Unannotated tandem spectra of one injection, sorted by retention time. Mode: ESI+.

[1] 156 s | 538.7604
- dominant, 30-100%: 244.126, 337.103
- intermediate, 10-30%: 127.082, 147.075, 155.084, 227.114, 365.134
- minor, 0-10%: 156.080, 305.900, 334.059, 338.113, 353.173, 369.118, 383.082, 393.214, 409.175, 448.739, 469.210, 497.276, 503.880, 530.260, 530.779

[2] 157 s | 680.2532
- dominant, 30-100%: 337.103, 365.134
- intermediate, 10-30%: 366.137
- minor, 0-10%: 243.097, 338.104, 339.104, 366.080, 367.142, 371.087

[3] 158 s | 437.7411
- dominant, 30-100%: 127.082, 155.078, 244.125, 283.175, 380.227
- intermediate, 10-30%: 126.050, 129.097, 156.083, 186.122, 195.110, 252.134, 312.178, 360.702, 372.223, 381.234, 429.241
- minor, 0-10%: 147.070, 245.136, 284.175, 293.163, 361.206, 409.731

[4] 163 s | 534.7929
- dominant, 30-100%: 127.084, 155.078, 252.133, 337.101, 409.231, 457.758, 458.257
- intermediate, 10-30%: 195.106, 224.140, 244.129, 253.146, 292.155, 325.195, 338.107, 349.186, 360.707, 380.231, 458.760, 477.292, 534.789
- minor, 0-10%: 283.175, 478.275

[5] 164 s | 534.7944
- dominant, 30-100%: 127.082, 155.078, 252.132, 457.756
- intermediate, 10-30%: 126.052, 195.110, 244.128, 337.105, 349.185, 360.703, 380.227, 409.229, 458.257, 477.275, 534.797
- minor, 0-10%: 224.136, 312.175, 350.190, 409.729, 410.236, 458.765, 526.293

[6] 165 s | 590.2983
- dominant, 30-100%: 244.126
- intermediate, 10-30%: 147.073, 155.077, 157.095, 224.146, 337.113, 436.079
- minor, 0-10%: 105.031, 163.074, 315.092, 381.115, 395.120, 414.212, 427.032, 431.238, 433.252, 449.705, 472.256, 538.627, 564.517, 565.218, 590.299

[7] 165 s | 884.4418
- dominant, 30-100%: 884.445
- intermediate, 10-30%: 233.072, 366.126, 795.806, 876.445
- minor, 0-10%: 147.074, 175.984, 239.118, 283.177, 467.262, 573.517, 607.514, 609.510, 624.748, 628.606, 671.230, 702.028, 709.427, 712.190, 732.799, 753.979, 825.816

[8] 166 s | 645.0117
- dominant, 30-100%: 149.057
- intermediate, 10-30%: 155.082, 244.126, 252.127, 315.125, 337.109, 593.645, 645.014
- minor, 0-10%: 127.084, 147.072, 195.116, 216.097, 347.154, 365.135, 419.196, 423.239, 498.949, 534.925, 550.267, 564.375, 591.419, 641.760

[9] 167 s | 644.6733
- dominant, 30-100%: 149.057
- intermediate, 10-30%: 244.126, 252.132, 315.117, 409.225, 572.009, 644.676
- minor, 0-10%: 147.080, 155.078, 217.098, 337.104, 338.105, 365.139, 402.665, 418.193, 458.061, 477.709, 487.278, 507.759, 517.196, 545.764, 642.947

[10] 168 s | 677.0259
- dominant, 30-100%: 337.102, 365.133
- intermediate, 10-30%: 366.138
- minor, 0-10%: 127.084, 149.056, 155.079, 163.071, 252.130, 338.106, 367.137, 554.303, 625.681, 626.005, 626.335, 677.031

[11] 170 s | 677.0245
- dominant, 30-100%: 337.102, 365.134
- intermediate, 10-30%: 366.137
- minor, 0-10%: 127.082, 149.056, 155.077, 163.073, 252.128, 338.108, 365.084, 367.132, 625.665

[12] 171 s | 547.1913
- dominant, 30-100%: 337.101
- intermediate, 10-30%: 233.074, 338.108
- minor, 0-10%: 83.057, 149.056, 213.094, 218.999, 224.095, 234.079, 237.114, 240.098, 299.067, 301.034, 331.041, 339.112, 374.060, 392.880, 401.729, 403.217, 512.219, 522.187, 527.267

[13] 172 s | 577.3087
- dominant, 30-100%: 337.104, 365.133
- intermediate, 10-30%: 261.106, 338.106, 366.138, 487.250, 500.266
- minor, 0-10%: 155.077, 195.100, 244.127, 252.129, 263.087, 265.103, 347.694, 350.689, 367.139, 403.226, 419.839, 457.136, 500.305, 500.770, 577.302

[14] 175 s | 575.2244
- dominant, 30-100%: 261.108, 337.101, 365.134, 366.140
- intermediate, 10-30%: 338.104, 367.145
- minor, 0-10%: 129.098, 174.179, 233.072, 243.102, 245.112, 251.111, 256.120, 261.060, 262.096, 388.039, 398.379, 428.163, 429.220, 451.738, 486.227, 543.005

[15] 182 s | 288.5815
- dominant, 30-100%: 123.041, 139.035, 147.041, 185.075
- intermediate, 10-30%: 119.045, 128.981, 153.058, 155.031, 155.065, 167.066, 173.097, 178.995, 179.064, 189.049, 207.062, 225.001
- minor, 0-10%: 95.083, 135.106, 161.054, 177.001, 190.093, 238.027

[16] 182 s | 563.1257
- dominant, 30-100%: 251.123
- intermediate, 10-30%: 252.126, 337.100, 365.130
- minor, 0-10%: 194.000, 201.001, 203.024, 215.024, 219.009, 223.088, 237.029, 249.110, 270.037, 322.117, 338.104, 351.061, 403.089, 427.088, 445.089, 453.116, 517.124, 535.119

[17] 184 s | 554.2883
- dominant, 30-100%: 241.137, 337.104, 338.109, 554.289
- intermediate, 10-30%: 214.117, 251.123, 365.132, 366.133, 517.116
- minor, 0-10%: 229.057, 267.160, 311.098, 323.148, 325.161, 337.253, 347.144, 398.100, 421.163, 448.728, 496.764, 505.806, 543.282

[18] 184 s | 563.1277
- dominant, 30-100%: 251.124
- intermediate, 10-30%: 252.125, 337.103
- minor, 0-10%: 84.077, 110.070, 174.051, 194.051, 209.071, 223.088, 231.052, 231.131, 251.082, 261.085, 283.153, 330.108, 338.104, 365.128, 382.179, 384.222, 388.070, 405.196, 488.673

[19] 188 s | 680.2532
- dominant, 30-100%: 337.102, 365.134
- intermediate, 10-30%: 366.139
- minor, 0-10%: 337.162, 338.107, 339.110, 367.142

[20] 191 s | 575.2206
- dominant, 30-100%: 337.102, 365.134
- intermediate, 10-30%: 261.111, 338.103
- minor, 0-10%: 111.085, 129.098, 181.045, 205.033, 209.148, 233.082, 241.099, 265.139, 280.152, 281.137, 301.126, 312.685, 331.093, 366.137, 368.219, 400.147, 469.564, 490.297

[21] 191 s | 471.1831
- dominant, 30-100%: 471.184
- intermediate, 10-30%: 234.082, 235.095, 259.078, 261.102
- minor, 0-10%: 116.070, 158.988, 172.029, 216.130, 220.068, 225.108, 233.131, 241.070, 244.076, 251.026, 272.057, 357.107, 387.081, 403.109, 404.801, 440.162, 442.271

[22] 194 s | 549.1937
- dominant, 30-100%: 337.104
- intermediate, 10-30%: 338.104, 365.134, 549.195
- minor, 0-10%: 97.061, 145.037, 163.071, 183.064, 201.125, 207.059, 226.173, 233.078, 265.142, 268.076, 301.096, 329.091, 339.138, 366.131, 378.991, 387.133, 451.125, 513.393

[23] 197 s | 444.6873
- dominant, 30-100%: 181.121, 203.048, 209.116, 227.123, 229.154, 233.075, 285.129
- intermediate, 10-30%: 89.055, 136.069, 163.111, 167.105, 179.070, 185.067, 187.103, 191.103, 202.082, 211.091, 223.128, 253.083, 332.091, 343.994, 373.141

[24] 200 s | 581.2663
- dominant, 30-100%: 267.154, 337.103
- intermediate, 10-30%: 265.138, 268.160, 338.107
- minor, 0-10%: 89.057, 105.068, 167.028, 207.096, 209.087, 211.091, 211.124, 247.087, 259.108, 277.104, 300.118, 308.097, 335.140, 337.152, 344.187, 365.128, 412.691

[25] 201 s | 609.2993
- dominant, 30-100%: 267.154, 337.101, 365.135
- intermediate, 10-30%: 207.096, 265.141, 293.135, 295.151, 366.137
- minor, 0-10%: 237.164, 268.162, 281.130, 295.115, 324.215, 337.068, 337.182, 338.097, 358.963, 362.181, 367.204, 447.188, 565.236, 606.229

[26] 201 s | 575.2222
- dominant, 30-100%: 261.107, 337.102, 365.134
- intermediate, 10-30%: 229.153, 338.108, 366.133
- minor, 0-10%: 91.067, 149.055, 153.062, 184.103, 203.059, 209.153, 217.083, 218.080, 233.072, 235.101, 262.107, 263.119, 265.137, 269.127, 301.179, 449.120

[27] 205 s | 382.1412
- dominant, 30-100%: 106.061, 118.061, 149.057, 160.038, 173.068, 178.083
- intermediate, 10-30%: 105.030, 114.029, 127.047, 145.074, 146.055, 156.038, 185.066, 187.051, 200.033, 201.059, 213.063, 214.068, 233.089, 259.067, 285.122, 333.087

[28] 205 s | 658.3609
- dominant, 30-100%: 279.132, 658.361
- intermediate, 10-30%: 280.134, 386.726, 387.225, 435.253, 435.755, 481.289, 483.779, 519.297, 519.795, 544.266
- minor, 0-10%: 281.134, 338.207, 368.200, 421.247, 453.281, 484.269, 520.298, 545.273, 578.345, 641.329

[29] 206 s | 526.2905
- dominant, 30-100%: 337.100, 526.292
- intermediate, 10-30%: 166.109, 181.052, 191.076, 209.126, 215.017, 234.950, 249.061, 265.129, 267.156, 281.133, 283.144, 339.105, 365.147, 373.145, 520.729
- minor, 0-10%: 234.108, 268.049, 273.106, 405.117, 414.465

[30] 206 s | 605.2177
- dominant, 30-100%: 365.135, 605.224
- intermediate, 10-30%: 163.073, 244.099, 261.102, 291.126
- minor, 0-10%: 161.054, 168.075, 209.148, 226.081, 245.076, 249.113, 251.118, 292.133, 320.113, 337.095, 338.089, 341.106, 343.099, 358.138, 366.137, 504.774

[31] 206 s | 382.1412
- dominant, 30-100%: 106.060, 114.034, 118.063, 160.038, 173.066, 178.083, 201.064, 233.087, 285.122
- intermediate, 10-30%: 113.028, 127.046, 146.055, 185.067, 187.054, 189.072, 200.036, 213.060, 217.072, 244.110, 259.069, 287.083, 305.094

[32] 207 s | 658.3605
- dominant, 30-100%: 279.131, 658.362
- intermediate, 10-30%: 280.133, 337.097, 338.695, 386.721, 387.222, 435.246, 436.258, 481.284, 519.294, 545.277
- minor, 0-10%: 136.070, 195.109, 245.112, 338.197, 421.259, 473.142, 483.781, 544.266, 583.993, 641.323

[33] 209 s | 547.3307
- dominant, 30-100%: 337.102
- intermediate, 10-30%: 233.076, 338.109
- minor, 0-10%: 89.055, 105.058, 130.065, 135.109, 201.128, 205.068, 214.945, 222.083, 233.113, 234.083, 267.157, 309.183, 316.682, 346.041, 366.062, 366.137, 401.163, 545.154, 545.223

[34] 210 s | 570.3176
- dominant, 30-100%: 249.110, 570.316
- minor, 0-10%: 144.089, 175.030, 181.045, 187.072, 201.138, 219.097, 233.119, 235.096, 242.916, 249.075, 250.105, 251.116, 283.084, 299.121, 337.101, 346.083, 363.177, 387.144, 389.066, 440.274

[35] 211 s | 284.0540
- dominant, 30-100%: 136.071
- intermediate, 10-30%: 107.068, 122.056, 137.071, 205.068
- minor, 0-10%: 91.053, 92.998, 94.061, 105.031, 119.013, 121.100, 122.081, 123.064, 135.063, 135.907, 177.077, 185.063, 190.047, 215.023, 215.044, 216.011, 222.040

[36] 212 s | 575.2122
- dominant, 30-100%: 261.107, 337.104, 365.133, 575.211
- intermediate, 10-30%: 149.054, 262.110, 307.144, 396.044
- minor, 0-10%: 133.066, 181.049, 183.147, 249.107, 251.107, 259.092, 263.128, 266.155, 335.147, 338.107, 366.140, 420.163, 511.280, 535.090

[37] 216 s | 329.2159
- dominant, 30-100%: 105.028, 149.056
- intermediate, 10-30%: 130.093, 155.100, 175.117, 181.064, 185.050, 211.062
- minor, 0-10%: 77.002, 91.049, 95.080, 116.067, 119.081, 151.075, 158.086, 181.044, 194.071, 233.063, 247.084, 269.073, 283.112, 301.129

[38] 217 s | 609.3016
- dominant, 30-100%: 267.155
- intermediate, 10-30%: 268.157, 365.138
- minor, 0-10%: 160.037, 184.074, 249.111, 249.142, 265.132, 269.155, 293.134, 295.148, 297.165, 307.151, 320.108, 337.109, 366.139, 374.156, 387.101, 487.174, 494.255, 564.792, 607.228

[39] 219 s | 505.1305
- dominant, 30-100%: 267.157, 505.126
- intermediate, 10-30%: 181.049, 261.108, 272.069, 273.033, 279.122, 294.135, 310.131, 501.309
- minor, 0-10%: 101.077, 133.097, 168.070, 174.057, 175.142, 179.101, 217.143, 268.159, 270.125, 281.047, 293.133, 316.131

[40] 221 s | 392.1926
- dominant, 30-100%: 260.148
- intermediate, 10-30%: 149.053
- minor, 0-10%: 87.049, 97.059, 105.025, 121.057, 121.096, 122.063, 138.084, 148.049, 159.076, 160.067, 181.038, 185.048, 197.015, 215.017, 219.099, 258.130, 261.139, 301.162, 304.004, 328.130

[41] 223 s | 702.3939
- dominant, 30-100%: 163.074, 363.179, 702.395
- intermediate, 10-30%: 110.064, 132.969, 161.101, 183.102, 203.102, 248.164, 263.140, 296.116, 331.120, 337.100, 347.110, 366.181, 393.198, 493.395, 501.067, 530.031, 603.182, 611.929, 625.188

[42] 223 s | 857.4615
- dominant, 30-100%: 310.210, 425.234, 524.308, 525.318, 637.392, 643.364
- intermediate, 10-30%: 312.152, 397.240, 426.230, 433.228, 496.296, 510.322, 547.217, 644.372, 724.420, 854.650, 857.450
- minor, 0-10%: 181.054, 211.141, 313.151, 337.110, 424.284

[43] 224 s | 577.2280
- dominant, 30-100%: 265.139, 337.102, 365.134, 577.222
- intermediate, 10-30%: 233.074, 261.108, 338.111, 366.136
- minor, 0-10%: 197.117, 223.110, 263.121, 266.141, 267.115, 267.154, 307.146, 318.971, 337.166, 345.038, 345.062, 359.071, 365.236, 367.140

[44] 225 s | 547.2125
- dominant, 30-100%: 337.102
- intermediate, 10-30%: 307.149, 338.108, 547.214
- minor, 0-10%: 213.123, 228.128, 233.077, 241.076, 247.136, 255.095, 261.098, 265.142, 283.151, 284.875, 308.091, 308.151, 309.171, 319.142, 365.129, 407.054, 436.168, 484.239

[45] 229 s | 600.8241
- dominant, 30-100%: 116.067, 205.083, 235.097, 265.104, 297.191, 333.681, 365.134, 382.213, 401.160, 438.231, 444.261, 472.250, 535.286
- intermediate, 10-30%: 226.116, 247.093, 283.152, 323.173, 337.105, 382.710, 383.144, 517.271, 569.308

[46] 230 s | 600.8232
- dominant, 30-100%: 116.067, 205.083, 212.103, 217.082, 226.119, 235.092, 283.148, 285.154, 297.188, 333.680, 365.134, 382.210, 430.738, 431.239, 438.233, 439.240, 444.258, 472.254, 517.280, 569.309, 570.312
- intermediate, 10-30%: 240.168

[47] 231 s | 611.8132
- dominant, 30-100%: 212.101, 297.186, 337.101, 365.132, 554.289, 611.813
- intermediate, 10-30%: 121.099, 127.083, 239.098, 268.153, 295.151, 319.069, 325.161, 325.182, 382.212, 444.254, 445.263, 472.249, 490.771, 535.286, 570.314, 582.823

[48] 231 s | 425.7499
- dominant, 30-100%: 89.053, 131.064, 133.081, 152.058, 161.089, 167.067, 177.109, 219.105, 222.143, 225.147, 251.072, 267.129, 284.135, 298.165, 311.167, 329.027, 403.203, 423.195, 423.243, 424.237
- intermediate, 10-30%: 224.137, 267.105

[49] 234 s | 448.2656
- dominant, 30-100%: 89.054, 133.082, 166.085, 177.110, 261.107, 263.083, 267.155
- intermediate, 10-30%: 134.107, 136.075, 205.153, 221.141, 233.069, 245.088, 248.101, 259.100, 263.125, 265.138, 311.149, 341.242, 387.165, 415.153, 445.263

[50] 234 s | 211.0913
- dominant, 30-100%: 105.029
- intermediate, 10-30%: 91.052, 103.046, 149.057
- minor, 0-10%: 90.041, 92.059, 94.036, 98.970, 101.019, 105.067, 106.071, 110.969, 119.042, 123.078, 124.986, 138.028, 138.151, 147.043, 179.066, 181.032, 192.041, 193.069

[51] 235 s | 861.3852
- dominant, 30-100%: 861.384
- minor, 0-10%: 229.159, 299.172, 353.005, 365.730, 385.239, 459.153, 484.166, 547.185, 590.118, 633.344, 688.908, 689.116, 689.325, 721.667, 730.402, 761.124, 792.474, 840.015, 857.480, 857.640, 858.095

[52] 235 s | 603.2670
- dominant, 30-100%: 245.067, 263.079, 415.161
- intermediate, 10-30%: 227.054, 337.107, 365.133, 416.165
- minor, 0-10%: 116.065, 213.099, 229.125, 244.126, 264.083, 267.076, 281.092, 291.114, 366.138, 397.153, 417.172, 420.229, 433.179, 569.222, 569.299

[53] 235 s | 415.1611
- dominant, 30-100%: 227.055, 245.068, 263.078
- intermediate, 10-30%: 189.046, 209.042, 233.111, 264.080, 281.090
- minor, 0-10%: 125.053, 164.074, 179.032, 191.030, 193.071, 201.051, 208.002, 211.091, 246.072, 248.100, 297.095, 304.132, 331.211, 356.657

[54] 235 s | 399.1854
- dominant, 30-100%: 229.090, 247.101
- intermediate, 10-30%: 193.067, 211.081, 230.090, 231.085, 249.090
- minor, 0-10%: 149.042, 149.057, 174.058, 175.138, 203.111, 212.091, 213.073, 248.102, 288.079, 322.203, 339.143, 353.185, 381.182, 397.224, 399.185

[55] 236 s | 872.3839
- dominant, 30-100%: 872.386
- intermediate, 10-30%: 860.888, 861.872
- minor, 0-10%: 131.080, 189.106, 360.671, 367.659, 413.240, 486.284, 556.153, 561.673, 646.276, 684.714, 689.322, 768.370, 843.431, 843.879, 845.514, 859.617, 861.301, 861.374, 861.635

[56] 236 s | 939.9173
- dominant, 30-100%: 860.888, 861.135, 861.387, 861.633, 862.138
- intermediate, 10-30%: 501.216, 843.924, 861.915, 862.403, 872.369, 937.507
- minor, 0-10%: 317.166, 516.260, 622.148, 637.614, 655.286, 748.084, 844.159, 861.804, 863.621, 873.122, 879.458

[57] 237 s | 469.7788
- dominant, 30-100%: 133.082, 467.253
- intermediate, 10-30%: 89.052, 166.086, 177.091, 177.112, 221.136, 231.082, 233.075, 235.137, 239.148, 261.111, 263.128, 265.164, 279.147, 314.074, 416.134, 420.173, 437.250, 447.233, 467.157
- minor, 0-10%: 423.163

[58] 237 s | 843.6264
- dominant, 30-100%: 843.626
- intermediate, 10-30%: 365.139, 501.211
- minor, 0-10%: 134.113, 281.151, 317.170, 367.202, 490.214, 498.204, 502.212, 592.251, 593.148, 601.332, 641.616, 673.704, 675.707, 690.299, 690.500, 822.483, 832.694, 838.883, 841.372

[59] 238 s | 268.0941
- dominant, 30-100%: 98.970, 107.044
- intermediate, 10-30%: 116.980, 134.993, 153.004, 158.995, 181.015, 225.038
- minor, 0-10%: 77.034, 108.050, 133.118, 145.098, 147.059, 177.005, 187.069, 223.067, 224.058, 226.049, 241.039, 243.052, 249.030, 249.139

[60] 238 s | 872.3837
- dominant, 30-100%: 872.383
- minor, 0-10%: 141.091, 169.075, 181.115, 221.050, 227.148, 401.236, 474.220, 490.202, 498.204, 501.199, 555.146, 567.119, 689.127, 796.971, 844.627, 861.386, 861.650, 868.113, 870.386, 870.556, 870.873

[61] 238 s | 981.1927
- dominant, 30-100%: 501.206, 502.210, 861.393
- intermediate, 10-30%: 861.132, 861.632
- minor, 0-10%: 318.175, 498.199, 499.194, 503.223, 505.140, 665.116, 819.724, 843.391, 860.890, 861.876, 862.009, 862.155, 862.406, 862.887, 866.870, 873.135, 979.445

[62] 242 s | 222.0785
- dominant, 30-100%: 105.029, 199.042
- intermediate, 10-30%: 149.057, 181.031, 200.044, 201.040
- minor, 0-10%: 77.033, 106.032, 118.035, 119.026, 122.035, 129.035, 145.011, 163.019, 165.055, 167.049, 173.019, 182.035, 189.037, 207.044, 208.046, 209.049

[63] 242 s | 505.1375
- dominant, 30-100%: 178.998, 215.019, 267.051, 285.060, 295.047, 313.056
- intermediate, 10-30%: 160.987, 197.009, 233.076, 249.040, 295.147
- minor, 0-10%: 105.028, 181.044, 216.023, 217.025, 233.031, 268.053, 286.069, 293.131, 296.050, 296.151, 314.061

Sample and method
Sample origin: Homo sapiens
Acquired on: maXis
Study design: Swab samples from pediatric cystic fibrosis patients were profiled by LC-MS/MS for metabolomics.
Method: maXis LC-MS/MS
Clinical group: pediatric cystic fibrosis
Dataset: Pediatric CF samples
